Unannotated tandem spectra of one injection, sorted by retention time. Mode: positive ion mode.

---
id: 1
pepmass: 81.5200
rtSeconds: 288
peaks:
  53.0386: 60.0
  56.9678: 11.2
  63.0063: 16.0
  65.9934: 55.9
  79.0541: 100.0

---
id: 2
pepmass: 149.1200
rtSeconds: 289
peaks:
  59.0493: 56.7
  73.0647: 100.0
  84.9594: 7.4
  89.9397: 13.7
  104.0085: 8.9
  113.9398: 8.2
  121.0284: 25.5
  122.0189: 6.9
  130.9662: 18.8
  132.0033: 22.1

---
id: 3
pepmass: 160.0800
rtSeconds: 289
peaks:
  56.9424: 7.5
  72.9370: 14.1
  75.0259: 20.8
  92.0524: 17.9
  97.9686: 24.3
  113.9634: 100.0
  118.0316: 34.1
  127.9790: 7.5
  133.0645: 8.7
  141.9584: 11.3

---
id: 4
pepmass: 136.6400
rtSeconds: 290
peaks:
  56.9424: 44.8
  72.9370: 98.2
  73.0647: 64.4
  74.0680: 100.0
  74.9526: 51.5
  81.0697: 43.8
  90.9475: 66.4
  95.0853: 33.5
  118.0318: 58.9
  118.9424: 52.6

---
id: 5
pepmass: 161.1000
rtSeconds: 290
peaks:
  75.0260: 50.0
  84.9596: 100.0
  92.0525: 43.6
  97.9687: 19.2
  98.9612: 18.3
  99.9692: 21.5
  113.9636: 76.3
  114.9650: 14.2
  118.0318: 67.2
  133.0647: 61.8

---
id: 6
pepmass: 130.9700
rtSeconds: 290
peaks:
  72.9371: 50.4
  73.0647: 16.2
  75.0260: 31.7
  78.9989: 10.5
  84.0807: 100.0
  85.0840: 9.8
  88.0042: 11.4
  88.1119: 4.9
  113.9636: 49.8
  115.9639: 20.5

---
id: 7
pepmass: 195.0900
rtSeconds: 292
peaks:
  81.0334: 100.0
  89.0596: 9.4
  109.0283: 33.9
  113.9402: 10.8
  154.9664: 11.1
  163.0750: 25.3
  167.0701: 8.3
  177.0906: 17.8
  177.1635: 10.7
  195.0873: 14.8

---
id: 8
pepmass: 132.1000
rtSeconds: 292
peaks:
  72.9369: 100.0
  73.0645: 24.8
  75.0257: 36.6
  87.0438: 7.3
  88.0040: 15.0
  90.9475: 6.8
  113.9635: 70.4
  115.1544: 36.5
  115.9638: 40.7
  117.9591: 12.5

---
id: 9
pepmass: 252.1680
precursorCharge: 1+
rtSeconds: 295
peaks:
  59.0493: 12.3
  105.0334: 10.2
  113.9635: 70.2
  120.0569: 100.0
  130.9664: 78.8
  149.0232: 67.2
  150.0266: 13.1
  154.9668: 31.7
  163.0754: 22.9
  212.0381: 8.9

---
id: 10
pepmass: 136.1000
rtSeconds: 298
peaks:
  56.9424: 5.5
  72.9370: 10.5
  73.0647: 100.0
  74.0680: 13.1
  74.9527: 6.0
  81.0696: 4.6
  89.0595: 22.3
  90.9475: 10.7
  118.0316: 8.1
  118.9424: 5.3

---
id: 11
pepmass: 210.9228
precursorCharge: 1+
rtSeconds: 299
peaks:
  81.0334: 7.2
  81.0696: 4.9
  95.0852: 6.6
  105.0335: 46.8
  113.9634: 22.5
  133.1013: 4.3
  135.1165: 4.8
  141.0542: 5.4
  149.0595: 100.0
  169.0494: 7.1

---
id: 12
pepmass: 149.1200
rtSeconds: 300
peaks:
  59.0493: 56.9
  73.0647: 100.0
  84.9596: 6.5
  89.9398: 10.5
  104.0084: 8.5
  105.0331: 6.5
  121.0283: 22.4
  122.0190: 6.9
  130.9662: 18.7
  132.0034: 23.0

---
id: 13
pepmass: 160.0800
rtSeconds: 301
peaks:
  56.9422: 7.1
  72.9370: 13.9
  75.0259: 23.3
  92.0524: 17.5
  97.9686: 25.1
  113.9635: 100.0
  115.1543: 19.2
  118.0316: 37.2
  133.0643: 9.2
  141.9586: 11.9

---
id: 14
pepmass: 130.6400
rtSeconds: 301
peaks:
  73.0646: 12.7
  75.0258: 24.4
  78.9987: 3.4
  81.8754: 4.3
  84.0805: 100.0
  85.0840: 7.6
  88.0041: 4.3
  88.0755: 4.1
  113.9637: 7.7
  115.9640: 11.4

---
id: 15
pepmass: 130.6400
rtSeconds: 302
peaks:
  73.0647: 12.7
  75.0260: 23.0
  78.9988: 5.1
  84.0445: 4.6
  84.0806: 100.0
  85.0839: 6.7
  88.0040: 9.0
  88.1122: 4.7
  113.9636: 10.7
  115.9638: 16.5

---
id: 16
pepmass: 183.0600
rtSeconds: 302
peaks:
  56.9424: 4.4
  72.9371: 10.7
  97.9686: 32.5
  113.9635: 100.0
  125.0596: 9.6
  127.9791: 6.5
  133.0282: 39.4
  137.0595: 9.6
  141.9584: 47.6
  165.0545: 13.3

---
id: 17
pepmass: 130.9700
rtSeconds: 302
peaks:
  67.0541: 4.0
  72.9370: 45.1
  73.0647: 15.2
  75.0260: 31.2
  78.9989: 6.4
  84.0807: 100.0
  85.0840: 9.4
  88.0041: 11.1
  113.9635: 37.9
  115.9639: 18.9

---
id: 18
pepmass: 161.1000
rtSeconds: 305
peaks:
  75.0260: 53.8
  84.9596: 100.0
  92.0525: 42.9
  97.9686: 15.8
  98.9613: 17.1
  99.9689: 28.6
  113.9635: 80.6
  118.0317: 62.9
  133.0646: 59.2
  137.0597: 29.2

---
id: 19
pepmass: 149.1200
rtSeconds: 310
peaks:
  59.0493: 53.4
  73.0646: 100.0
  89.9396: 9.7
  104.0083: 5.5
  105.0332: 6.4
  121.0282: 23.9
  122.0189: 4.6
  130.9662: 15.4
  132.0033: 17.0
  137.0592: 5.9

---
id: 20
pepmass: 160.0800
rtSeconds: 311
peaks:
  72.9370: 16.5
  75.0260: 20.7
  92.0525: 16.4
  97.9687: 23.7
  113.9635: 100.0
  118.0317: 30.2
  129.0201: 7.7
  133.0646: 8.5
  137.0596: 18.2
  141.9586: 12.8

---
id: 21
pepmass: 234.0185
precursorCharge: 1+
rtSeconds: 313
peaks:
  72.9371: 7.0
  100.1119: 11.9
  111.0440: 20.5
  113.9636: 40.2
  155.0701: 33.7
  173.0808: 61.1
  189.0212: 17.5
  199.0960: 8.4
  207.0317: 8.4
  217.1071: 100.0

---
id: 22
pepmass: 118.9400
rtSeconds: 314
peaks:
  75.0260: 27.2
  76.0252: 13.4
  76.0292: 5.5
  77.0052: 5.7
  77.0229: 18.6
  88.0040: 5.7
  91.0540: 100.0
  92.0522: 4.0
  115.9639: 17.4
  118.9427: 3.8

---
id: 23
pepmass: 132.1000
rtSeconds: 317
peaks:
  72.9370: 100.0
  73.0647: 21.8
  75.0260: 37.7
  78.9987: 10.0
  87.0440: 14.1
  88.0040: 14.7
  105.0696: 8.7
  113.9636: 68.6
  115.9640: 28.0
  117.9594: 12.7

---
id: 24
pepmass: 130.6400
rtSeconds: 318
peaks:
  73.0646: 11.2
  75.0259: 23.3
  78.9988: 4.7
  84.0806: 100.0
  85.0839: 7.2
  88.0041: 9.4
  88.0755: 4.6
  88.1118: 3.7
  113.9635: 8.2
  115.9639: 13.5

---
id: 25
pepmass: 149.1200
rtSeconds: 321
peaks:
  59.0493: 54.7
  73.0647: 100.0
  84.9596: 5.9
  89.9398: 13.5
  104.0086: 7.6
  105.0332: 7.6
  121.0283: 23.4
  122.0188: 7.6
  130.9662: 22.0
  132.0034: 24.8

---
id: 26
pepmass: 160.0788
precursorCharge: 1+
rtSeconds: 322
peaks:
  56.9424: 7.4
  72.9370: 15.1
  75.0260: 22.0
  92.0525: 16.8
  97.9686: 26.1
  113.9635: 100.0
  118.0317: 34.3
  127.9792: 6.8
  133.0646: 8.4
  141.9585: 11.9

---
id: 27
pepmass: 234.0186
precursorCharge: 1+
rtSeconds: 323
peaks:
  72.9371: 8.5
  100.1120: 9.6
  111.0437: 18.5
  113.9635: 54.8
  155.0699: 36.1
  173.0806: 50.9
  189.0205: 20.4
  199.0964: 8.9
  207.0306: 10.4
  217.1067: 100.0

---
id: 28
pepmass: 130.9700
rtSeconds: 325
peaks:
  72.9371: 34.6
  73.0647: 12.6
  75.0260: 29.4
  78.9990: 11.4
  84.0807: 100.0
  85.0840: 9.4
  88.0042: 15.4
  88.0755: 4.3
  113.9636: 43.2
  115.9639: 28.3

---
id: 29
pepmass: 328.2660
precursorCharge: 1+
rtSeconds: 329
peaks:
  75.0260: 100.0
  93.0366: 4.9
  98.9841: 82.8
  117.0729: 13.4
  212.9746: 2.9
  246.8635: 3.3
  247.7388: 2.8
  286.2202: 11.1
  304.2300: 3.6

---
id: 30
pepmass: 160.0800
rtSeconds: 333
peaks:
  56.9425: 7.7
  72.9371: 12.8
  75.0260: 22.8
  92.0526: 18.7
  97.9687: 22.7
  113.9636: 100.0
  118.0318: 33.1
  133.0648: 7.8
  136.0428: 7.0
  141.9585: 11.5

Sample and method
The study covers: Bacteria, Fungi
Instrument: Q Exactive Plus
Preparation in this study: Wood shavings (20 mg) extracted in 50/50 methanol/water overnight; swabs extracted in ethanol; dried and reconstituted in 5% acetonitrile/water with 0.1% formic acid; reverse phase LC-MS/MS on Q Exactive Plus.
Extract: 50% methanol soak
Material: wood shavings extract
Method: reverse phase LC-MS/MS, Q Exactive Plus
Dataset: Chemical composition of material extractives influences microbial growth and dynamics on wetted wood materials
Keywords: metabolomics, built environment, wood
